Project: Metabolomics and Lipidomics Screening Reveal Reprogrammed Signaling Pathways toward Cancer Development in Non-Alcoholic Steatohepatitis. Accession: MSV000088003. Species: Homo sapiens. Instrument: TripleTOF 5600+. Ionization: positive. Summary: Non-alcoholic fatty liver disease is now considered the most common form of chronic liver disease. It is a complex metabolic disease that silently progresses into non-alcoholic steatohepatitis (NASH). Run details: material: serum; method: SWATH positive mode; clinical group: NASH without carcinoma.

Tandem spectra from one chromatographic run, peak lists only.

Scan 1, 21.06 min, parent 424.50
strong (>30%): 377.312 387.320 391.346 401.314 403.324 405.336 413.307 414.306 415.352 419.317

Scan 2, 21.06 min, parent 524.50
strong (>30%): 475.380 493.387 501.393 503.312 505.329 507.352 509.379 510.388 511.394 519.401

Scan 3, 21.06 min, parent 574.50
strong (>30%): 519.405 537.413 551.379 557.372 558.375 559.396 560.402 561.404 562.423 571.338

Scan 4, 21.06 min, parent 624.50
strong (>30%): 355.068 604.383 605.407 607.443 610.182 611.186 614.480 615.451 619.483 621.424

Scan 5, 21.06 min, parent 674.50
strong (>30%): 184.072
medium (5-30%): 651.442 653.436 654.441 658.505 659.505 661.413 663.427 665.440 670.453

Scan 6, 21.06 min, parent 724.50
strong (>30%): 184.073 701.558 702.561
medium (5-30%): 185.077 664.474 680.445 681.450 703.561 704.551
weak (<5%): 540.476

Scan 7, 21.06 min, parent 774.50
strong (>30%): 184.073 758.569 759.575 760.582
medium (5-30%): 185.076 737.456 761.589 762.588 766.571 767.521

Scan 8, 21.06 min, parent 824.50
strong (>30%): 184.073 806.567 807.570 808.586 809.584 810.603 811.609 820.523 821.534 822.544

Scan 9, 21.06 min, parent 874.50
strong (>30%): 850.568 852.560 855.541 856.561 857.512 858.553 861.650 869.562 870.514 871.548

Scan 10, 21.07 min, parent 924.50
strong (>30%): 487.336 489.353 503.310 505.323 507.355 796.527 904.569 914.577 922.005 922.697

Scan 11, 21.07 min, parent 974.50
strong (>30%): 489.356 503.319 505.325 509.384 525.356 531.357 533.384 547.337 549.357 966.643

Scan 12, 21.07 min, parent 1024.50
strong (>30%): 531.359 533.382 547.344 548.338 549.353 563.311 567.277 569.320 739.514 1003.650

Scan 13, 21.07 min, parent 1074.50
strong (>30%): 525.357 547.338 573.357 575.368 585.284 613.327 739.525 796.519 1059.711 1071.605

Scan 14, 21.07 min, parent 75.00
strong (>30%): 59.050
medium (5-30%): 53.003 53.038 60.053 69.045
weak (<5%): 51.022 54.042 56.050 61.028 61.039

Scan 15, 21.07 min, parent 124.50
strong (>30%): 59.049 65.038 118.084
medium (5-30%): 55.052 72.080 73.064 77.037 108.079 121.027 122.095

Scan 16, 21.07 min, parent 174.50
strong (>30%): 149.021 158.154
medium (5-30%): 79.054 91.053 93.068 102.090 135.045 135.115 150.027 158.096

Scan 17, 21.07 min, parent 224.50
strong (>30%): 149.024 205.161
medium (5-30%): 91.057 93.070 119.087 161.133 207.176 217.112 219.179 220.181

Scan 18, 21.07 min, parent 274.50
strong (>30%): 149.022
medium (5-30%): 150.025 205.085
weak (<5%): 57.069 81.068 121.029 251.198 256.298 263.235 270.275

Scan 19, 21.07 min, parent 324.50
strong (>30%): 133.097 199.167 253.215 263.234 277.213 285.240 289.275 304.298 309.246 319.277

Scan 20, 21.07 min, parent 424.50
strong (>30%): 357.277 375.297 387.320 401.301 403.332 405.334 413.306 414.303 415.351 419.314

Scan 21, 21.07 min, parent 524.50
strong (>30%): 475.380 493.388 501.391 503.313 505.328 507.351 509.377 510.383 513.353 519.399

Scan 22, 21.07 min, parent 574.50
strong (>30%): 519.405 535.397 537.415 551.368 553.388 557.373 559.395 560.403 562.421 563.419

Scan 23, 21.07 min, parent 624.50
strong (>30%): 355.069 603.413 604.385 605.402 607.437 610.182 614.481 615.456 619.477 620.472

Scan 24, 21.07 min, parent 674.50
strong (>30%): 184.073
medium (5-30%): 653.436 654.445 658.513 659.507 661.401 662.416 663.436 664.436 665.433

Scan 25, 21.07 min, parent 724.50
strong (>30%): 184.072 701.557 702.558
medium (5-30%): 185.075 664.471 680.440 681.447 703.561 704.561
weak (<5%): 706.531

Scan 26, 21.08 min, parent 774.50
strong (>30%): 184.071 758.566 759.570 760.579
medium (5-30%): 185.074 737.448 761.584 762.584 766.572 767.487

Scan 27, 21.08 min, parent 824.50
strong (>30%): 184.072 806.563 807.566 808.577 809.582 810.593 811.601 820.520 821.527 822.536

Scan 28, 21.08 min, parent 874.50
strong (>30%): 739.496 850.585 854.536 855.543 856.545 857.554 859.515 860.548 871.558 872.561

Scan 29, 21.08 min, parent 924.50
strong (>30%): 479.320 489.348 491.365 503.320 513.305 525.349 796.523 904.540 911.545 922.660

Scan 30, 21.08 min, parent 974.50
strong (>30%): 505.333 513.291 517.285 527.316 541.258 543.282 963.620 965.680 967.655 969.646

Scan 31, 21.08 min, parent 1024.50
strong (>30%): 543.278 547.334 548.340 549.349 563.311 567.285 569.300 573.341 1003.645 1017.688

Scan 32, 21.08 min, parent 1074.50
strong (>30%): 739.508 1051.668 1052.677 1054.695 1059.562 1059.633 1061.669 1062.641 1067.656 1069.561

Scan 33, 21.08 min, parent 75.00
strong (>30%): 59.048
medium (5-30%): 53.001 53.037 60.044 61.029
weak (<5%): 52.029 60.080 65.040 69.042 70.063

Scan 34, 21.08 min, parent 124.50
strong (>30%): 58.064 59.048 65.038 72.080 118.085
medium (5-30%): 73.064 77.037 91.053 121.027 122.096

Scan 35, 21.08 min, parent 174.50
strong (>30%): 149.024 158.155
medium (5-30%): 93.065 115.054 135.046 135.111 158.099 163.041 170.096 171.110

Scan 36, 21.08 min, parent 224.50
strong (>30%): 149.023 205.158
medium (5-30%): 67.055 81.069 91.055 105.069 119.085 159.064 173.082 220.184

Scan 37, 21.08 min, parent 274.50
strong (>30%): 149.023
medium (5-30%): 150.025 205.087 256.301
weak (<5%): 57.069 81.069 95.084 121.027 251.202 263.237

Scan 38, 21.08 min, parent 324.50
strong (>30%): 139.002 151.095 277.218 281.243 304.301 305.243 307.247 309.231 310.244 319.262

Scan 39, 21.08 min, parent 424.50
strong (>30%): 357.281 375.292 387.324 403.333 405.343 413.314 414.308 415.296 415.353 419.319

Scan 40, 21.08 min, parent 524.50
strong (>30%): 475.381 493.390 501.394 503.317 505.332 507.356 509.381 515.373 517.389 519.405

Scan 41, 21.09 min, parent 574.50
strong (>30%): 519.408 551.370 555.355 557.375 558.384 559.399 560.400 561.413 562.423 571.342

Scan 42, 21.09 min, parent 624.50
strong (>30%): 603.405 604.386 605.392 610.185 611.180 614.483 615.458 619.489 620.472 621.415

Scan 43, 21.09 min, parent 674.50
strong (>30%): 184.075
medium (5-30%): 653.447 655.438 657.423 658.513 659.398 659.509 661.417 663.440 665.435

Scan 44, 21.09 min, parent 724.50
strong (>30%): 184.075 701.563 702.565
medium (5-30%): 185.078 664.470 680.450 681.452 703.571 704.562
weak (<5%): 540.481

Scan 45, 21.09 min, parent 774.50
strong (>30%): 184.073 758.568 759.573 760.581
medium (5-30%): 185.077 737.447 761.588 762.583 766.574 767.520

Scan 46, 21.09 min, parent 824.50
strong (>30%): 184.073 806.565 807.567 808.584 809.585 810.597 811.605 820.529 821.526 822.541

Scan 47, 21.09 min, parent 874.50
strong (>30%): 796.525 852.541 854.553 855.536 856.553 858.564 859.539 860.540 870.530 872.569

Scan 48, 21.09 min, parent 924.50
strong (>30%): 513.316 529.289 543.286 796.529 905.486 908.649 913.560 918.639 919.465 921.484

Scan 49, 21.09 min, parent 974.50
strong (>30%): 499.295 525.300 527.312 529.324 531.357 543.279 547.349 587.293 955.485 961.625

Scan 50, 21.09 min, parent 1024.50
strong (>30%): 541.260 545.310 547.340 549.342 563.298 569.307 1004.659 1007.647 1010.689 1013.647

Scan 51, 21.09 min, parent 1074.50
strong (>30%): 547.336 565.271 1054.631 1054.831 1060.714 1065.704 1067.658 1069.618 1070.684 1071.681

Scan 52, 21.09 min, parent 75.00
strong (>30%): 59.048
medium (5-30%): 51.022 53.002 53.038 60.050 61.027 68.047 69.045
weak (<5%): 57.039 60.078

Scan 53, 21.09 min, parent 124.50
strong (>30%): 58.066 59.050 65.039 73.067 118.086 121.028
medium (5-30%): 77.038 91.054 107.070 122.097

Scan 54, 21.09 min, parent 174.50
strong (>30%): 149.023 158.154
medium (5-30%): 73.065 91.055 93.068 102.090 135.043 135.114 158.094 159.154

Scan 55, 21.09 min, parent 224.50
strong (>30%): 149.023 205.158
medium (5-30%): 67.053 91.054 93.069 119.083 161.130 177.054 207.173 220.184

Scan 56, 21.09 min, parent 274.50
strong (>30%): 149.023
medium (5-30%): 150.027 205.089
weak (<5%): 57.071 81.071 95.086 121.029 251.199 256.303 270.279

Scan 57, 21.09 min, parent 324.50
strong (>30%): 133.100 139.002 147.079 151.095 157.012 263.234 277.216 304.301 305.247 319.272

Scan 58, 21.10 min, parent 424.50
strong (>30%): 185.117 357.281 375.293 387.323 403.327 405.338 413.311 414.305 415.352 417.310

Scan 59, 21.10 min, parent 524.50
strong (>30%): 475.378 493.387 501.392 503.315 505.329 507.354 509.379 513.353 517.385 519.402

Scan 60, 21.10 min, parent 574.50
strong (>30%): 519.401 537.416 551.369 553.368 557.370 559.397 560.403 562.417 563.429 571.340
